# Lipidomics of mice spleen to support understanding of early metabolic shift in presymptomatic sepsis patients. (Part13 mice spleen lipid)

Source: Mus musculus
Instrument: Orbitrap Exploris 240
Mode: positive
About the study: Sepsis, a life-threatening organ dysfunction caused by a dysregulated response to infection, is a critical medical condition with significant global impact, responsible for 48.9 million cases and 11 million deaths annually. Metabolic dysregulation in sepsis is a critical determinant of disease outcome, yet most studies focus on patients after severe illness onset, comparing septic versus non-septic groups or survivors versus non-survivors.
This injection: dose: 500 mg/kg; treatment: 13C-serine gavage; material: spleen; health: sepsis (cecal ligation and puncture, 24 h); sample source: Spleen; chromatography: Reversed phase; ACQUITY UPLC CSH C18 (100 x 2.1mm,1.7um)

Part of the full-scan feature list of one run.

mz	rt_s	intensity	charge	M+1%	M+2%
1445.022	939	3.8e5	1	82	40
1471.038	940	1.7e6	1	88	45
1454.011	940	1.7e5	1	100	42
1186.395	940	2.0e5	1	118	-
908.749	941	1.6e6	1	71	25
922.766	941	1.4e6	1	70	23
901.647	941	1.1e6	1	61	30
1497.053	941	4.6e5	1	91	40
863.691	941	3.7e5	1	83	26
921.746	941	2.4e5	-	-	-
740.676	942	4.0e5	1	49	-
796.740	942	2.0e5	1	46	-
745.628	943	2.2e5	1	42	-
778.611	943	2.0e5	2	107	-
1304.440	944	5.8e5	1	124	-
1138.810	946	1.9e5	2	150	-
637.018	949	2.6e5	2	81	-
1276.354	951	8.5e5	1	116	-
1332.416	951	2.0e5	1	104	-
1447.038	952	2.3e5	1	80	47
754.692	953	1.7e5	1	53	-
1473.054	953	3.1e5	1	104	50
896.770	954	2.0e5	1	55	-
728.659	955	1.7e6	1	51	15
721.553	955	1.4e6	1	52	15
683.601	955	9.6e5	1	55	14
1378.458	955	4.2e5	1	133	-
741.652	955	2.5e5	-	-	-
770.707	955	1.8e5	1	40	-
495.428	956	2.4e5	2	92	-
989.848	957	3.2e5	1	75	-
954.833	959	2.2e5	1	61	-
862.772	959	1.9e5	2	110	-
898.771	959	5.8e5	-	-	-
824.768	959	4.1e5	1	70	23
903.726	959	3.4e5	1	59	18
919.701	959	2.6e5	1	39	-
1350.372	963	5.7e5	1	133	-
768.708	964	5.1e5	1	53	-
1453.478	965	3.8e5	1	104	90
1452.477	965	2.4e5	-	-	-
899.279	967	2.1e5	-	-	-
794.723	967	2.0e5	1	69	-
1063.303	967	1.7e6	2	207	-
899.783	967	3.9e5	2	141	-
846.755	967	2.6e5	1	65	-
820.738	967	2.6e5	1	50	27
872.770	969	5.9e5	1	59	25
877.725	969	3.3e5	1	61	-
928.833	969	2.5e5	1	61	27
893.701	969	1.9e5	1	62	-
898.786	970	5.6e5	-	-	-
903.740	970	3.0e5	1	66	-
919.715	970	2.0e5	1	55	31
954.847	971	2.7e5	1	64	24
735.548	971	4.1e5	-	-	-
714.619	971	3.7e5	1	56	-
719.574	971	1.9e5	1	40	-
782.723	973	3.7e5	1	55	18
1424.391	973	4.7e5	1	131	-
1481.456	973	1.9e5	1	103	85
787.678	974	2.2e5	1	60	-
1100.312	975	1.2e6	2	191	-
936.289	975	2.6e5	2	148	-
926.802	978	3.1e5	1	56	-
931.757	978	1.7e5	1	64	-
1137.321	981	9.2e5	-	-	-
913.894	981	3.3e5	1	79	-
919.729	981	3.2e5	-	-	-
903.744	981	3.0e5	-	-	-
614.484	981	2.5e5	-	-	-
753.060	981	2.1e5	-	-	-
644.494	981	1.8e5	-	-	-
884.855	982	1.6e6	-	-	-
202.078	982	1.5e6	1	12	-
856.819	982	1.2e6	-	-	-
833.748	982	1.1e6	-	-	-
855.814	982	8.9e5	-	-	-
870.834	982	6.6e5	-	-	-
849.722	982	5.1e5	-	-	-
899.877	982	4.2e5	1	83	-
203.086	982	3.0e5	-	-	-
902.741	982	2.8e5	-	-	-
690.618	982	2.5e5	-	-	-
843.814	982	2.4e5	-	-	-
758.667	982	2.0e5	-	-	-
805.492	982	1.8e5	-	-	-
777.572	982	1.7e5	1	72	-
851.783	982	1.7e5	-	-	-
892.713	982	1.6e5	-	-	-
796.739	982	1.7e6	1	58	17
852.801	982	8.7e5	1	50	21
973.798	982	4.7e5	2	148	-
570.458	982	2.9e5	-	-	-
740.220	982	2.7e5	-	-	-
822.754	983	8.3e5	1	65	-
801.693	983	5.8e5	1	64	-
721.579	983	3.9e5	-	-	-
838.785	983	3.6e5	1	65	-
827.710	983	3.3e5	1	67	-
